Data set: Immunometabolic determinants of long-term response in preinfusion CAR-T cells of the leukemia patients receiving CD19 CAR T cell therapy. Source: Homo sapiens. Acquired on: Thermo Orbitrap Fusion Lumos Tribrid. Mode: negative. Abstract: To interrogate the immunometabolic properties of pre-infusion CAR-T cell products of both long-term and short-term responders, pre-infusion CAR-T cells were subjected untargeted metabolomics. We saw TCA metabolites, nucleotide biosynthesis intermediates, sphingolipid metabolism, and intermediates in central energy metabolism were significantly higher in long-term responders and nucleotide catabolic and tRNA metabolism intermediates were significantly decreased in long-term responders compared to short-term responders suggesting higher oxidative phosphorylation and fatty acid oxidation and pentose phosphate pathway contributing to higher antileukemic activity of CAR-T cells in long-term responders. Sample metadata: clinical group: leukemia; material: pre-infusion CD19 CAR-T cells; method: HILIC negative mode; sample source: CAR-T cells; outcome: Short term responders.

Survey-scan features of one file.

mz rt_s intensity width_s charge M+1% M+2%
268.9632 150 5.0e4 66 - - -
116.9343 152 2.7e5 3 - - -
202.0581 152 1.1e5 5 - - -
201.6863 152 6.3e4 2 - - -
178.8150 153 2.9e4 13 - - -
113.9942 153 7.8e4 5 - - -
102.0098 154 9.5e4 190 - - -
158.9484 155 3.8e4 7 - - -
112.9894 155 1.4e5 6 - - -
112.9991 156 2.8e5 8 - - -
121.0295 156 3.0e5 5 - - -
202.0606 156 1.2e5 4 - - -
78.9208 156 2.9e4 4 - - -
353.0491 157 4.2e4 20 - - -
325.1446 157 4.1e4 63 - - -
202.4734 157 7.5e4 8 - - -
113.9942 158 8.4e4 3 - - -
169.8496 158 7.7e4 42 - - -
264.9400 158 5.0e4 155 - - -
232.9794 158 2.8e4 23 - - -
125.9000 159 7.4e4 30 - - -
85.9996 159 4.9e4 100 - - -
178.8443 159 4.4e4 23 - - -
171.8476 159 2.9e4 25 - - -
226.9780 159 2.9e4 9 - - -
288.0237 159 2.9e4 41 - - -
180.0339 159 2.7e4 72 - - -
88.0148 159 2.6e4 3 - - -
180.8420 159 3.5e4 31 - - -
315.1813 160 3.6e4 40 - - -
167.8516 160 6.5e4 34 - - -
196.0253 160 6.2e4 168 - - -
202.0380 161 5.8e4 5 - - -
208.9345 161 4.7e4 65 - - -
202.1130 161 3.6e4 13 - - -
116.9342 161 3.0e5 3 - - -
140.9863 161 7.0e4 40 - - -
119.9761 161 5.9e4 34 - - -
235.9537 161 4.4e4 50 - - -
144.9919 161 2.6e4 87 - - -
112.9991 163 2.9e5 4 - - -
158.9448 165 4.3e4 9 - - -
71.9997 165 3.1e4 174 - - -
113.9942 166 7.2e4 6 - - -
251.0285 166 2.7e4 17 - - -
213.0150 166 2.7e4 21 - - -
89.0244 167 3.0e5 90 - - -
112.9991 167 2.9e5 12 - - -
202.0423 167 2.9e4 5 - - -
202.4752 167 6.1e4 5 - - -
200.0316 168 4.4e4 44 - - -
112.9895 170 1.6e5 25 - - -
227.9731 170 1.4e5 170 - - -
158.9456 170 5.3e4 13 - - -
137.0404 170 3.8e4 12 - - -
137.0386 170 2.9e4 18 - - -
222.0769 170 2.7e4 89 - - -
165.0305 170 2.6e4 23 - - -
116.9343 171 2.6e5 3 - - -
247.1186 172 3.3e4 52 - - -
112.9915 173 6.1e4 15 - - -
121.0295 174 3.0e5 6 - - -
113.9942 174 6.8e4 8 - - -
85.0066 175 4.2e4 23 - - -
116.9343 175 2.4e5 4 - - -
202.0477 176 5.1e4 19 - - -
144.0302 176 2.7e4 16 - - -
202.1136 177 2.9e4 3 - - -
201.6853 179 7.7e4 8 - - -
112.9819 179 5.2e4 3 - - -
116.9343 179 2.7e5 13 - - -
165.0193 179 1.9e5 111 - - -
113.9942 180 6.2e4 5 - - -
178.2921 180 4.4e4 3 - - -
202.1086 180 3.5e4 8 - - -
202.1154 180 3.3e4 3 - - -
164.0022 180 3.0e4 43 - - -
182.0093 180 2.9e4 168 - - -
202.0612 181 1.6e5 23 - - -
202.4714 181 4.9e4 5 - - -
139.0640 182 2.8e4 105 - - -
186.1136 183 1.1e5 60 - - -
215.0512 183 4.5e4 165 - - -
164.0354 183 2.9e4 77 - - -
229.1443 183 5.3e4 106 - - -
93.0346 183 3.2e4 89 - - -
112.9893 184 1.2e5 11 - - -
137.0385 185 3.4e4 19 - - -
150.0019 185 2.7e4 134 - - -
93.0094 186 3.0e5 10 - - -
200.0028 186 1.5e5 50 - - -
202.4731 186 4.8e4 3 - - -
202.1025 186 7.7e4 11 - - -
94.0491 186 4.1e4 45 - - -
138.0389 187 2.1e5 45 1 17 -
112.9991 188 2.7e5 3 - - -
93.0094 188 2.6e5 2 - - -
215.0145 188 1.3e5 178 - - -
251.0285 189 3.2e4 24 - - -
315.1448 189 2.8e4 22 - - -
202.0580 189 1.4e5 4 - - -
366.0161 189 3.0e4 40 - - -
305.9953 190 2.8e4 47 - - -
281.9834 190 2.6e4 46 - - -
178.2920 190 4.1e4 8 - - -
112.9991 191 2.8e5 4 - - -
202.0379 191 3.5e4 2 - - -
93.0094 193 2.8e5 4 - - -
113.9942 193 6.5e4 5 - - -
87.0087 194 2.9e5 12 - - -
213.0768 195 3.9e4 154 - - -
182.0205 195 2.6e4 25 - - -
250.1448 195 2.2e5 183 - - -
113.9942 195 6.2e4 4 - - -
228.1604 196 1.5e5 171 - - -
202.1148 196 2.9e4 10 - - -
135.9505 197 3.8e4 8 - - -
202.0599 197 1.1e5 9 - - -
221.1309 197 5.1e4 18 - - -
194.9889 197 3.0e4 190 - - -
157.0059 197 2.9e4 59 - - -
138.9408 199 5.0e4 19 - - -
93.0094 199 3.0e5 8 - - -
202.0514 199 4.1e4 4 - - -
113.9942 200 5.3e4 8 - - -
125.9000 201 3.7e4 25 - - -
337.0961 201 2.7e4 21 - - -
257.9604 201 2.6e4 13 - - -
222.0768 202 2.7e4 91 - - -
287.9791 202 1.1e5 30 - - -
201.6832 202 6.7e4 6 - - -
305.9867 202 2.7e4 101 - - -
116.9343 203 1.8e5 10 - - -
195.1389 203 2.7e4 61 - - -
94.9806 203 2.5e5 82 - - -
143.0462 203 4.1e4 152 - - -
89.8136 203 2.9e4 74 - - -
316.8902 203 2.7e4 47 - - -
184.0615 204 4.0e4 105 - - -
310.1408 204 3.8e4 95 - - -
227.2014 204 3.0e4 181 - - -
135.9507 204 3.5e4 11 - - -
202.4753 205 7.7e4 5 - - -
227.1286 205 4.4e4 102 - - -
268.9422 205 2.8e4 80 - - -
112.9991 206 2.9e5 12 - - -
199.0981 206 5.7e4 197 - - -
120.0203 206 4.9e4 163 - - -
138.9408 206 4.6e4 12 - - -
186.0773 206 3.5e4 171 - - -
291.1997 206 3.1e4 110 - - -
257.1755 206 2.7e4 109 - - -
122.9758 206 2.4e5 78 - - -
202.0565 206 1.0e5 7 - - -
117.9287 207 2.6e5 13 - - -
336.8986 207 3.8e4 44 - - -
243.1236 207 3.3e4 135 - - -
131.0714 207 5.9e4 129 - - -
112.9991 208 3.0e5 5 - - -
113.9942 208 4.8e4 4 - - -
202.0612 209 2.1e5 10 - - -
79.9573 209 3.1e4 89 - - -
151.0512 209 2.6e4 7 - - -
202.0994 210 1.2e5 4 - - -
178.2918 211 4.6e4 4 - - -
113.9943 211 4.5e4 60 - - -
130.0591 211 2.6e4 64 - - -
116.9343 212 1.4e5 3 - - -
258.9208 213 4.2e4 37 - - -
211.0976 214 3.3e4 188 - - -
202.4745 214 8.0e4 19 - - -
163.0400 214 4.3e4 63 - - -
85.0063 214 3.6e4 19 - - -
161.9357 214 3.2e4 38 - - -
276.9315 215 4.6e4 35 - - -
172.0616 215 3.9e4 122 - - -
121.0294 216 3.0e5 3 - - -
116.9343 217 1.5e5 5 - - -
202.0603 217 1.3e5 14 - - -
278.9872 217 3.9e4 182 - - -
222.1577 217 2.9e4 24 - - -
225.1129 217 2.7e4 130 - - -
162.9400 218 2.9e4 62 - - -
125.0608 218 2.8e4 146 - - -
251.1482 218 3.9e4 88 - - -
202.1143 218 3.7e4 11 - - -
202.0483 218 3.6e4 5 - - -
180.0300 218 3.1e4 73 - - -
249.0209 218 3.0e4 39 - - -
229.9693 219 3.6e4 23 - - -
475.9655 219 2.8e4 118 - - -
165.0556 219 2.6e4 104 - - -
246.0462 220 3.3e4 36 - - -
217.0117 220 5.7e4 165 - - -
135.9481 220 3.1e4 10 - - -
135.9497 220 2.8e4 5 - - -
92.0587 221 1.6e5 58 - - -
116.9343 221 1.1e5 19 - - -
133.0507 221 5.6e4 109 - - -
339.9273 221 4.5e4 40 - - -
112.9892 221 1.1e5 15 - - -
198.9547 221 8.4e4 50 - - -
163.0593 222 2.9e4 32 - - -
333.0027 222 4.6e4 42 - - -
85.0066 222 4.0e4 14 - - -
201.6814 222 3.0e4 4 - - -
93.0094 223 2.8e5 59 - - -
138.9875 223 9.7e4 54 - - -
241.9959 223 3.8e4 10 - - -
257.1394 223 3.8e4 132 - - -
138.9408 223 3.5e4 28 - - -
300.9680 223 3.6e4 43 - - -
129.0558 224 3.0e5 175 - - -
202.8093 224 4.6e4 28 - - -
201.3522 224 4.5e4 24 - - -
297.2434 224 8.3e4 115 - - -
201.6854 224 7.8e4 11 - - -
403.8953 224 2.5e4 11 - - -
105.0173 225 3.0e4 44 - - -
357.9380 225 2.8e4 33 - - -
97.0659 225 5.7e4 94 - - -
169.0507 225 2.5e4 172 - - -
202.0383 226 4.0e4 8 - - -
202.1150 226 4.0e4 10 - - -
202.0931 227 2.7e5 13 - - -
215.0923 227 6.6e4 206 - - -
99.0451 227 6.4e4 132 - - -
183.1026 227 4.1e4 184 - - -
202.1118 227 3.5e4 5 - - -
226.1452 227 2.5e4 12 - - -
112.9899 228 1.0e5 20 - - -
288.0090 228 8.6e4 4 - - -
202.0555 228 9.6e4 9 - - -
224.0929 228 3.7e4 112 - - -
137.9912 228 3.2e4 56 - - -
197.8527 229 3.2e4 30 - - -
202.0517 230 5.4e4 8 - - -
94.9806 230 2.9e5 41 - - -
241.1080 230 5.6e4 112 - - -
175.9811 230 3.4e4 57 - - -
110.0360 231 2.6e4 30 - - -
201.6827 231 6.9e4 8 3 41 -
268.1302 231 3.8e4 94 - - -
88.0150 232 2.9e4 20 - - -
197.0819 232 2.7e4 101 - - -
113.0608 232 6.4e4 181 - - -
241.1444 233 3.5e4 137 - - -
317.1605 233 3.4e4 73 - - -
157.0507 234 9.8e4 212 - - -
295.0852 234 3.3e4 113 - - -
223.0278 234 3.2e4 179 - - -
112.9888 234 9.2e4 6 - - -
118.9182 234 6.4e4 42 - - -
202.0476 234 5.2e4 6 - - -
85.0066 234 4.2e4 24 - - -
202.1122 234 2.7e4 9 - - -
762.5859 234 2.7e4 21 - - -
227.1650 235 3.7e4 80 - - -
213.1132 235 3.3e4 111 - - -
299.2590 235 3.3e4 64 - - -
144.0666 236 4.5e4 127 - - -
215.1288 236 4.4e4 86 - - -
202.0373 236 3.7e4 4 - - -
87.0087 237 3.1e5 33 - - -
202.4756 237 6.6e4 8 - - -
229.1079 238 2.9e4 114 - - -
241.2169 238 2.5e4 19 - - -
82.0298 239 6.4e4 148 - - -
172.0981 239 2.8e4 46 - - -
112.9894 240 7.9e4 12 - - -
170.9968 240 4.9e4 45 - - -
121.0298 240 3.0e5 4 - - -
117.0557 240 8.3e4 92 - - -
288.0089 240 8.0e4 14 - - -
201.6861 240 7.1e4 8 3 41 -
202.1056 240 5.7e4 13 - - -
172.9913 242 1.1e5 47 - - -
239.1289 242 5.3e4 168 - - -
206.1548 242 3.3e4 179 - - -
292.9917 242 2.6e4 61 - - -
432.9536 243 7.6e4 65 - - -
87.0087 243 3.0e5 6 1 7 6
116.9344 243 8.3e4 6 - - -
195.1389 243 2.6e4 42 - - -
291.9885 244 2.6e5 63 - - -
166.9937 244 5.9e4 233 - - -
201.0773 244 5.4e4 126 - - -
235.1212 244 5.1e4 95 - - -
255.1966 245 4.0e4 96 - - -
267.9341 245 4.2e4 52 - - -
202.0482 246 4.7e4 6 - - -
299.1498 246 3.0e4 100 - - -
202.1165 246 2.8e4 13 - - -
351.1116 247 3.1e4 113 - - -
401.3021 247 2.7e4 59 - - -
178.2914 248 4.0e4 4 - - -
271.1186 248 3.6e4 107 - - -
283.1549 248 2.7e4 96 - - -
115.0400 249 2.9e5 8 - - -
112.9891 249 8.1e4 10 - - -
273.1344 249 4.0e4 109 - - -
474.9642 250 7.5e4 160 - - -
202.0487 251 6.1e4 5 - - -
352.2129 251 3.1e4 123 - - -
202.0894 252 2.9e5 6 - - -
136.0345 252 2.6e4 16 - - -
240.9695 252 2.6e5 45 - - -
116.9344 252 8.8e4 4 - - -
202.0273 252 3.6e4 11 - - -
403.8952 252 3.6e4 41 - - -
202.0612 253 2.0e5 4 - - -
178.2913 253 3.9e4 3 - - -
223.9540 254 3.7e4 42 - - -
232.9753 255 8.6e4 84 - - -
231.9782 255 4.3e4 48 - - -
241.1806 255 3.0e4 115 - - -
85.0066 256 3.5e4 16 - - -
234.1582 256 2.7e4 67 - - -
201.6865 256 5.9e4 9 - - -
242.9664 257 1.5e5 44 - - -
405.8920 257 3.4e4 41 - - -
433.9548 257 2.7e4 49 - - -
341.9659 257 1.4e5 32 1 23 -
774.5446 257 3.0e4 9 - - -
356.1715 257 2.9e4 42 - - -
239.9701 257 2.6e4 19 - - -
744.5560 257 2.6e4 8 - - -
121.0295 258 3.0e5 57 - - -
202.0643 258 2.9e5 31 - - -
221.1546 258 1.7e5 163 - - -
166.0145 258 9.1e4 100 - - -
236.1054 258 1.9e5 149 1 14 -
748.5294 258 1.0e5 10 1 56 -
185.0819 258 7.3e4 220 - - -
116.9343 258 7.2e4 3 - - -
202.4733 258 6.8e4 4 - - -
309.1708 258 4.4e4 73 - - -
751.5481 258 2.9e4 8 - - -
244.9651 259 9.9e4 43 - - -
746.5145 259 5.9e4 7 - - -
294.1790 259 1.0e5 161 - - -
243.9678 259 3.4e4 42 - - -
235.9735 259 3.0e4 38 - - -
260.9967 260 3.6e4 115 - - -
144.0454 260 5.6e4 33 - - -
220.1468 260 4.8e4 100 - - -
115.0400 261 3.0e5 9 - - -
750.5439 261 4.7e4 11 - - -
791.5647 261 2.7e4 5 - - -
747.5182 261 2.6e4 7 - - -
722.5141 261 1.5e5 9 1 40 16
202.1057 261 4.4e4 9 - - -
202.8097 261 3.2e4 13 - - -
197.0934 262 5.1e4 102 - - -
227.0924 262 4.0e4 90 - - -
112.9892 263 7.7e4 20 - - -
267.0904 263 1.2e5 163 - - -
790.5611 263 4.5e4 10 - - -
162.0197 263 2.7e4 119 - - -
202.0574 264 1.5e5 5 - - -
201.6830 264 7.2e4 7 - - -
242.1033 264 6.8e4 90 - - -
178.0510 264 6.3e4 34 - - -
236.9711 265 1.2e5 48 - - -
94.9806 265 2.6e5 30 - - -
156.9908 265 6.5e4 92 - - -
288.0089 265 4.9e4 10 - - -
202.0994 266 8.7e4 22 - - -
285.2070 266 3.2e4 149 - - -
764.5248 266 5.9e4 6 1 51 -
271.2277 266 4.0e4 86 - - -
265.0747 267 1.7e5 165 - - -
202.4761 267 5.0e4 4 - - -
201.6862 267 4.9e4 6 - - -
202.0478 267 4.8e4 3 - - -
123.0873 267 3.1e4 78 - - -
766.5401 267 1.5e5 6 1 44 14
790.5405 267 2.8e4 4 - - -
738.5091 268 2.8e4 5 - - -
115.0400 269 2.8e5 8 - - -
202.0550 269 9.4e4 5 - - -
142.0202 269 3.7e4 89 - - -
202.0613 269 1.3e5 6 - - -
219.9773 269 3.9e4 27 - - -
742.5398 270 4.9e4 6 1 57 -
237.9504 270 3.2e4 54 - - -
202.0484 271 4.1e4 4 - - -
202.0269 271 3.6e4 17 - - -
202.0385 271 3.6e4 9 - - -
740.5236 271 2.9e4 4 - - -
243.0062 273 5.0e4 132 - - -
91.0302 273 1.3e5 209 - - -
115.0401 274 2.9e5 8 - - -
243.8992 274 1.3e5 20 - - -
225.9266 274 4.1e4 18 - - -
202.0580 275 7.2e4 8 - - -
112.9992 275 2.7e5 9 - - -
245.8947 275 4.4e4 20 - - -
339.9273 276 4.0e4 30 - - -
243.0621 277 8.0e4 15 - - -
